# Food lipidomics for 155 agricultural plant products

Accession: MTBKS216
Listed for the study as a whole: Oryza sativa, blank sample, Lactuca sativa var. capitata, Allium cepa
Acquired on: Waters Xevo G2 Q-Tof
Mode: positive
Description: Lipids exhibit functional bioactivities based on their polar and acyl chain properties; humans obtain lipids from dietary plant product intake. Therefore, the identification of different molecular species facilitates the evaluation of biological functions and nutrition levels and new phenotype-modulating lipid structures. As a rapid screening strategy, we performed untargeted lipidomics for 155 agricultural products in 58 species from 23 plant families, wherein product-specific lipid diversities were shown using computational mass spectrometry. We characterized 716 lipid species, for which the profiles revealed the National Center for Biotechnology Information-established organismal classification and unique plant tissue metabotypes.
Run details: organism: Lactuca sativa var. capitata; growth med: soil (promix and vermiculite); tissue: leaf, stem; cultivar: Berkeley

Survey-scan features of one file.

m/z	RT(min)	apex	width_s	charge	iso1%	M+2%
197.159	0.27	8.7e2	2	-	-	-
734.251	0.27	5.6e2	2	1	43	-
231.086	0.27	4.6e2	4	-	-	-
621.154	0.27	4.5e2	2	-	-	-
132.106	0.27	4.2e2	1	-	-	-
121.066	0.27	3.9e2	2	-	-	-
357.130	0.27	3.6e2	2	-	-	-
605.168	0.27	3.5e2	1	-	-	-
426.162	0.27	3.0e2	3	-	-	-
444.206	0.27	1.5e3	2	-	-	-
335.112	0.27	1.2e3	4	-	-	-
601.205	0.27	1.1e3	3	-	-	-
305.101	0.27	7.9e2	2	-	-	-
182.191	0.27	5.8e2	2	-	-	-
205.105	0.27	4.9e2	2	-	-	-
241.083	0.27	4.4e2	2	-	-	-
277.065	0.27	3.3e2	3	-	-	-
176.012	0.27	3.2e2	3	-	-	-
163.060	0.27	8.9e2	4	-	-	-
221.025	0.27	6.7e2	2	-	-	-
198.098	0.27	6.0e2	4	-	-	-
239.151	0.27	5.2e2	3	-	-	-
241.207	0.27	5.2e2	3	-	-	-
283.181	0.27	5.1e2	2	-	-	-
388.249	0.27	4.1e2	3	-	-	-
289.091	0.27	3.9e2	3	-	-	-
130.161	0.28	6.0e2	3	-	-	-
293.043	0.28	5.1e2	3	-	-	-
210.091	0.28	5.1e2	2	-	-	-
412.103	0.28	4.5e2	4	-	-	-
319.133	0.28	3.4e2	2	-	-	-
205.112	0.28	3.2e2	5	-	-	-
411.148	0.28	8.9e2	3	-	-	-
193.087	0.28	6.5e2	2	-	-	-
243.047	0.28	6.3e2	3	-	-	-
327.201	0.28	5.4e2	5	-	-	-
445.206	0.28	5.3e2	2	-	-	-
155.103	0.28	4.1e2	2	-	-	-
203.114	0.28	4.0e2	5	-	-	-
238.096	0.29	7.9e2	1	-	-	-
431.142	0.29	6.5e2	2	-	-	-
221.029	0.29	5.5e2	3	-	-	-
301.104	0.29	1.0e3	4	-	-	-
259.097	0.29	8.0e2	2	-	-	-
319.109	0.29	6.7e2	2	-	-	-
215.165	0.29	5.8e2	1	-	-	-
171.102	0.29	3.9e2	5	-	-	-
171.152	0.29	3.7e2	2	-	-	-
425.155	0.30	1.5e3	2	-	-	-
305.063	0.30	1.4e3	5	-	-	-
427.172	0.30	1.2e3	2	-	-	-
189.043	0.30	9.8e2	3	-	-	-
235.077	0.30	8.3e2	1	-	-	-
157.085	0.30	6.2e2	2	-	-	-
166.084	0.30	5.6e2	3	-	-	-
363.139	0.30	5.5e2	4	-	-	-
167.107	0.30	5.2e2	8	-	-	-
292.044	0.30	4.8e2	3	-	-	-
132.103	0.30	4.5e2	2	-	-	-
217.070	0.30	4.4e2	5	-	-	-
130.052	0.30	3.8e2	3	-	-	-
287.091	0.30	3.7e2	2	-	-	-
151.097	0.30	8.0e2	2	-	-	-
235.147	0.30	4.1e2	2	-	-	-
207.137	0.30	7.6e2	3	-	-	-
251.180	0.30	5.2e2	6	-	-	-
457.146	0.30	4.5e2	2	-	-	-
423.108	0.30	4.2e2	3	-	-	-
365.101	0.30	4.0e2	2	-	-	-
183.103	0.30	3.8e2	4	-	-	-
247.041	0.31	6.9e2	2	-	-	-
170.081	0.31	5.4e2	2	-	-	-
265.144	0.31	5.0e2	2	-	-	-
198.121	0.31	4.9e2	3	-	-	-
285.130	0.32	7.8e2	3	-	-	-
431.173	0.32	5.9e2	3	-	-	-
165.102	0.32	5.1e2	4	-	-	-
203.139	0.32	4.7e2	3	-	-	-
445.192	0.32	4.5e2	3	-	-	-
423.101	0.32	4.0e2	3	-	-	-
487.199	0.32	3.3e2	3	-	-	-
315.131	0.32	2.9e2	3	-	-	-
172.134	0.33	8.3e2	3	-	-	-
173.117	0.33	5.7e2	4	-	-	-
166.087	0.33	4.2e2	2	-	-	-
223.132	0.33	4.0e2	2	-	-	-
489.204	0.33	1.4e3	2	-	-	-
201.158	0.33	4.0e2	2	-	-	-
303.104	0.33	3.6e2	3	-	-	-
473.231	0.33	3.6e2	3	-	-	-
155.107	0.34	9.9e2	4	-	-	-
259.098	0.34	8.4e2	3	-	-	-
172.131	0.34	8.1e2	4	-	-	-
191.144	0.34	7.9e2	4	-	-	-
430.185	0.34	6.5e2	1	-	-	-
267.145	0.34	6.1e2	3	-	-	-
734.237	0.34	4.1e2	4	-	-	-
200.072	0.34	2.9e2	3	-	-	-
411.143	0.34	8.8e2	2	-	-	-
149.930	0.34	7.1e2	2	-	-	-
211.135	0.34	5.5e2	4	-	-	-
622.134	0.34	5.2e2	1	-	-	-
147.930	0.35	8.3e2	3	-	-	-
195.102	0.35	4.6e2	3	-	-	-
221.155	0.35	4.5e2	2	-	-	-
170.123	0.35	3.9e2	1	-	-	-
209.119	0.35	3.4e2	3	-	-	-
298.093	0.35	3.1e2	2	-	-	-
400.196	0.35	9.0e2	4	-	-	-
271.190	0.35	7.3e2	5	-	-	-
207.158	0.35	5.8e2	2	-	-	-
213.151	0.35	4.2e2	6	-	-	-
247.131	0.35	1.2e3	4	1	27	-
271.194	0.35	9.7e2	3	-	-	-
171.149	0.35	7.9e2	6	-	-	-
182.990	0.35	3.5e2	1	-	-	-
267.161	0.35	3.4e2	2	-	-	-
163.112	0.35	3.3e2	5	-	-	-
180.146	0.36	4.9e2	2	-	-	-
269.176	0.36	4.9e2	4	-	-	-
241.090	0.36	4.9e2	1	-	-	-
229.120	0.36	4.1e2	4	-	-	-
451.256	0.36	4.0e2	2	-	-	-
239.126	0.36	3.5e2	2	-	-	-
221.151	0.36	3.0e2	2	-	-	-
735.253	0.36	3.4e2	3	-	-	-
209.149	0.37	3.7e2	2	-	-	-
180.105	0.37	3.9e2	2	-	-	-
241.139	0.37	3.9e2	4	-	-	-
755.164	0.37	3.7e2	2	-	-	-
155.102	0.38	5.0e2	2	-	-	-
273.181	0.38	3.8e2	4	-	-	-
227.168	0.39	4.6e2	2	-	-	-
225.149	0.39	1.5e3	3	-	-	-
226.182	0.39	8.5e2	5	-	-	-
208.136	0.39	3.6e2	2	-	-	-
253.145	0.39	3.5e2	2	-	-	-
215.168	0.40	4.8e2	2	-	-	-
121.105	0.40	3.2e2	2	-	-	-
155.974	0.40	4.1e2	8	-	-	-
198.161	0.40	4.0e2	3	-	-	-
161.133	0.41	1.2e3	8	-	-	-
177.129	0.41	4.7e2	2	-	-	-
283.173	0.41	3.3e2	3	-	-	-
147.933	0.42	6.5e2	4	-	-	-
144.982	0.42	5.5e2	2	-	-	-
226.176	0.42	5.1e2	2	-	-	-
201.123	0.42	3.3e2	2	-	-	-
195.140	0.43	1.1e3	1	-	-	-
291.194	0.43	8.6e2	6	-	-	-
188.961	0.43	5.4e2	2	-	-	-
190.959	0.43	4.3e2	3	-	-	-
315.084	0.43	3.1e2	2	-	-	-
188.958	0.43	6.4e2	9	-	-	-
275.201	0.43	3.7e2	3	-	-	-
237.149	0.43	5.8e2	4	-	-	-
293.214	0.43	4.4e2	6	-	-	-
225.144	0.43	4.0e2	2	-	-	-
171.152	0.43	3.0e2	2	-	-	-
228.196	0.44	4.4e2	7	-	-	-
207.147	0.44	4.2e2	1	-	-	-
291.200	0.45	5.5e2	3	-	-	-
177.056	0.45	5.4e2	2	-	-	-
196.995	0.46	8.5e2	1	-	-	-
227.106	0.47	3.0e2	3	-	-	-
147.929	0.48	6.9e2	3	-	-	-
146.981	0.48	3.3e2	4	-	-	-
149.019	0.48	3.1e2	2	-	-	-
149.928	0.49	7.7e2	3	-	-	-
283.179	0.49	3.7e2	1	-	-	-
171.150	0.49	3.4e2	2	-	-	-
171.146	0.49	4.9e2	2	-	-	-
257.128	0.49	4.6e2	9	-	-	-
180.149	0.49	3.4e2	3	-	-	-
228.192	0.50	4.2e2	3	-	-	-
161.130	0.51	1.1e3	5	-	-	-
255.158	0.51	8.6e2	4	-	-	-
197.004	0.51	6.2e2	7	-	-	-
155.975	0.51	5.0e2	3	-	-	-
149.935	0.52	7.4e2	2	-	-	-
147.933	0.52	6.3e2	4	-	-	-
215.165	0.52	3.9e2	2	-	-	-
193.128	0.52	5.2e2	3	-	-	-
182.981	0.53	3.5e2	3	-	-	-
293.208	0.54	3.1e2	3	-	-	-
193.122	0.54	1.4e3	4	1	16	-
204.141	0.55	4.7e2	2	-	-	-
149.026	0.55	3.5e2	2	-	-	-
257.187	0.55	5.5e2	2	-	-	-
182.120	0.55	3.7e2	2	-	-	-
275.199	0.55	3.4e2	3	-	-	-
149.932	0.56	7.8e2	11	-	-	-
155.978	0.57	4.5e2	2	-	-	-
188.961	0.58	4.6e2	2	-	-	-
182.988	0.58	4.4e2	5	-	-	-
329.102	0.58	3.9e2	3	-	-	-
173.155	0.58	3.4e2	2	-	-	-
197.001	0.58	9.1e2	5	-	-	-
351.257	0.58	3.7e2	3	-	-	-
269.210	0.58	3.5e2	2	-	-	-
182.984	0.60	3.6e2	4	-	-	-
199.146	0.61	3.2e2	2	-	-	-
288.293	0.61	3.7e2	2	-	-	-
225.196	0.62	1.1e3	9	-	-	-
149.934	0.62	7.1e2	2	-	-	-
204.143	0.62	3.7e2	1	-	-	-
146.980	0.62	5.1e2	2	-	-	-
190.959	0.63	7.2e2	10	-	-	-
171.148	0.63	3.1e2	6	-	-	-
351.251	0.64	3.5e2	2	-	-	-
267.189	0.65	3.6e2	3	-	-	-
271.144	0.67	3.1e2	4	-	-	-
188.958	0.68	8.2e2	4	-	-	-
190.957	0.68	4.5e2	1	-	-	-
144.983	0.69	1.0e3	11	-	-	-
155.976	0.69	8.2e2	1	-	-	-
171.152	0.70	4.7e2	1	-	-	-
391.291	0.70	4.2e2	2	-	-	-
351.249	0.70	3.7e2	3	-	-	-
195.134	0.71	7.8e2	2	-	-	-
214.157	0.71	3.2e2	2	-	-	-
190.960	0.72	9.6e2	5	-	-	-
181.122	0.72	1.3e3	9	-	-	-
267.199	0.73	3.3e2	2	-	-	-
149.929	0.73	6.9e2	1	-	-	-
300.092	0.75	7.7e2	2	-	-	-
196.999	0.75	5.4e2	2	-	-	-
233.151	0.75	3.0e2	2	-	-	-
195.139	0.76	6.2e2	8	-	-	-
155.972	0.76	4.9e2	2	-	-	-
343.226	0.76	3.9e2	5	-	-	-
182.125	0.76	3.9e2	2	-	-	-
182.983	0.77	4.6e2	3	-	-	-
218.154	0.77	3.9e2	2	-	-	-
300.093	0.78	1.3e3	2	-	-	-
171.151	0.78	4.0e2	3	-	-	-
270.209	0.78	3.0e2	2	-	-	-
197.003	0.78	7.3e2	5	-	-	-
149.021	0.78	3.8e2	2	-	-	-
233.156	0.78	3.7e2	2	-	-	-
147.931	0.79	9.0e2	4	-	-	-
196.994	0.79	4.7e2	2	-	-	-
202.122	0.79	4.7e2	2	-	-	-
188.963	0.79	5.8e2	3	-	-	-
288.289	0.81	1.3e3	8	-	-	-
268.193	0.81	9.8e2	7	-	-	-
225.149	0.81	3.8e2	1	-	-	-
300.097	0.81	1.0e3	3	-	-	-
170.132	0.81	3.1e2	2	-	-	-
244.267	0.81	3.0e2	3	-	-	-
269.196	0.82	1.3e3	3	-	-	-
149.932	0.82	9.8e2	5	-	-	-
144.979	0.82	6.5e2	2	-	-	-
288.300	0.82	6.1e2	2	-	-	-
202.124	0.84	4.1e2	2	-	-	-
227.065	0.84	6.6e2	1	-	-	-
288.289	0.85	1.2e3	6	-	-	-
244.264	0.85	3.2e2	4	-	-	-
294.206	0.85	3.3e2	2	-	-	-
170.130	0.86	5.9e2	8	-	-	-
209.189	0.87	4.4e2	4	-	-	-
294.217	0.87	4.0e2	2	-	-	-
153.130	0.87	3.0e2	4	-	-	-
155.975	0.87	3.9e2	4	-	-	-
182.985	0.87	3.8e2	3	-	-	-
188.956	0.87	6.2e2	3	-	-	-
197.001	0.88	8.2e2	4	-	-	-
182.991	0.88	5.6e2	2	-	-	-
153.126	0.88	4.1e2	3	-	-	-
211.123	0.89	2.9e2	2	-	-	-
228.165	0.89	1.1e3	2	1	22	-
149.931	0.89	1.0e3	6	-	-	-
135.116	0.90	3.6e2	4	-	-	-
275.197	0.90	6.0e2	3	-	-	-
241.202	0.90	3.3e2	2	-	-	-
170.126	0.91	5.6e2	3	-	-	-
452.323	0.92	1.0e3	2	1	25	-
188.958	0.92	9.9e2	3	-	-	-
228.168	0.92	1.2e3	5	-	-	-
144.983	0.92	8.5e2	5	-	-	-
294.215	0.93	5.3e2	4	-	-	-
190.958	0.93	7.7e2	5	-	-	-
452.315	0.93	9.7e2	3	-	-	-
149.021	0.93	3.4e2	3	-	-	-
207.163	0.94	4.7e2	1	-	-	-
155.971	0.94	3.5e2	2	-	-	-
182.984	0.95	8.3e2	4	-	-	-
275.194	0.95	3.5e2	2	-	-	-
146.981	0.95	3.9e2	3	-	-	-
599.414	0.96	8.0e2	1	-	-	-
435.289	0.96	3.8e2	1	-	-	-
197.002	0.97	6.4e2	8	-	-	-
391.283	0.98	3.6e2	2	-	-	-
293.212	0.99	5.6e2	1	-	-	-
149.022	0.99	5.1e2	2	-	-	-
599.426	0.99	3.0e2	2	-	-	-
170.126	1.00	4.7e2	3	-	-	-
190.959	1.02	7.0e2	7	-	-	-
170.129	1.03	7.0e2	2	-	-	-
182.986	1.03	3.1e2	3	-	-	-
149.019	1.05	3.7e2	2	-	-	-
147.933	1.05	7.3e2	3	-	-	-
199.173	1.05	3.0e2	1	-	-	-
599.411	1.06	1.1e3	1	-	-	-
149.023	1.07	3.4e2	6	-	-	-
221.117	1.08	3.4e2	3	-	-	-
199.168	1.08	3.0e2	2	-	-	-
149.928	1.08	6.4e2	1	-	-	-
309.227	1.08	5.4e2	2	-	-	-
181.120	1.08	3.9e2	4	-	-	-
203.106	1.09	4.0e2	3	-	-	-
203.110	1.09	3.2e2	5	-	-	-
171.152	1.11	4.3e2	4	-	-	-
199.136	1.11	4.6e2	2	-	-	-
155.976	1.12	4.8e2	2	-	-	-
197.002	1.12	5.2e2	4	-	-	-
181.123	1.12	3.0e2	2	-	-	-
601.410	1.13	3.1e2	3	-	-	-
188.959	1.14	7.6e2	8	-	-	-
327.226	1.14	3.6e2	1	-	-	-
600.416	1.15	8.7e2	2	1	49	-
391.263	1.15	6.3e2	3	-	-	-
207.157	1.15	4.5e2	2	-	-	-
235.176	1.15	3.5e2	2	-	-	-
144.981	1.15	5.6e2	5	-	-	-
373.250	1.16	9.0e2	5	-	-	-
190.957	1.16	7.5e2	12	-	-	-
277.209	1.17	3.5e2	3	-	-	-
277.220	1.17	5.0e2	2	-	-	-
600.410	1.18	1.1e3	8	-	-	-
170.129	1.18	8.2e2	6	-	-	-
453.293	1.18	3.3e2	2	-	-	-
199.170	1.18	3.2e2	2	-	-	-
146.977	1.18	3.2e2	2	-	-	-
615.408	1.18	4.2e2	1	-	-	-
316.314	1.19	8.3e2	2	-	-	-
170.125	1.19	3.9e2	4	-	-	-
155.974	1.19	3.3e2	3	-	-	-
195.122	1.20	4.3e2	2	-	-	-
277.216	1.21	6.6e2	7	-	-	-
182.982	1.21	4.8e2	3	-	-	-
279.153	1.21	4.7e2	1	-	-	-
149.931	1.22	1.0e3	2	-	-	-
170.129	1.22	5.8e2	4	-	-	-
129.103	1.22	3.7e2	2	-	-	-
147.932	1.22	9.2e2	8	-	-	-
190.961	1.22	4.7e2	8	-	-	-
600.441	1.22	3.7e2	3	-	-	-
197.002	1.23	3.8e2	9	-	-	-
316.317	1.23	4.9e2	5	-	-	-
497.312	1.24	6.2e2	5	-	-	-
699.355	1.24	5.7e2	10	-	-	-
146.981	1.24	4.1e2	4	-	-	-
694.398	1.25	1.5e3	6	-	-	-
700.340	1.25	4.9e2	4	-	-	-
600.410	1.25	4.0e2	4	-	-	-
353.268	1.27	5.9e2	9	-	-	-
196.993	1.27	3.5e2	4	-	-	-
301.143	1.29	1.4e3	6	1	17	-
317.112	1.29	3.8e2	7	-	-	-
188.955	1.33	5.9e2	6	-	-	-
384.254	1.35	3.8e2	6	-	-	-
391.278	1.36	4.7e2	4	-	-	-
353.261	1.37	7.0e2	2	-	-	-
282.167	1.37	4.1e2	2	-	-	-
171.147	1.37	3.9e2	9	-	-	-
181.124	1.37	3.6e2	4	-	-	-
519.325	1.38	6.0e2	2	-	-	-
602.427	1.38	3.4e2	1	-	-	-
316.323	1.38	8.0e2	3	-	-	-
170.128	1.39	1.2e3	2	-	-	-
999.320	1.39	5.3e2	3	-	-	-
519.337	1.39	5.1e2	2	-	-	-
601.423	1.40	9.5e2	2	1	49	-
197.004	1.40	3.7e2	4	-	-	-
600.413	1.41	7.0e2	4	-	-	-
247.231	1.42	3.0e2	2	-	-	-
999.293	1.42	1.4e3	1	1	81	-
144.982	1.43	4.4e2	2	-	-	-
619.434	1.43	3.1e2	5	-	-	-
190.957	1.44	8.2e2	3	-	-	-
199.173	1.44	3.3e2	3	-	-	-
600.407	1.44	5.4e2	3	-	-	-
519.330	1.44	3.4e2	2	-	-	-
999.305	1.45	7.1e2	2	-	-	-
1000.811	1.45	3.6e2	1	-	-	-
618.426	1.45	5.1e2	1	-	-	-
336.252	1.45	4.0e2	2	-	-	-
257.185	1.45	3.7e2	1	-	-	-
999.810	1.46	8.3e2	1	-	-	-
147.931	1.46	9.2e2	2	-	-	-
188.957	1.46	8.7e2	3	-	-	-
190.961	1.46	4.9e2	2	-	-	-
561.366	1.46	3.4e2	2	-	-	-
601.425	1.47	6.3e2	6	-	-	-
182.984	1.47	3.7e2	6	-	-	-
734.451	1.47	3.3e2	4	-	-	-
599.395	1.48	5.3e2	3	-	-	-
391.263	1.49	4.3e2	4	-	-	-
279.225	1.49	4.0e2	3	-	-	-
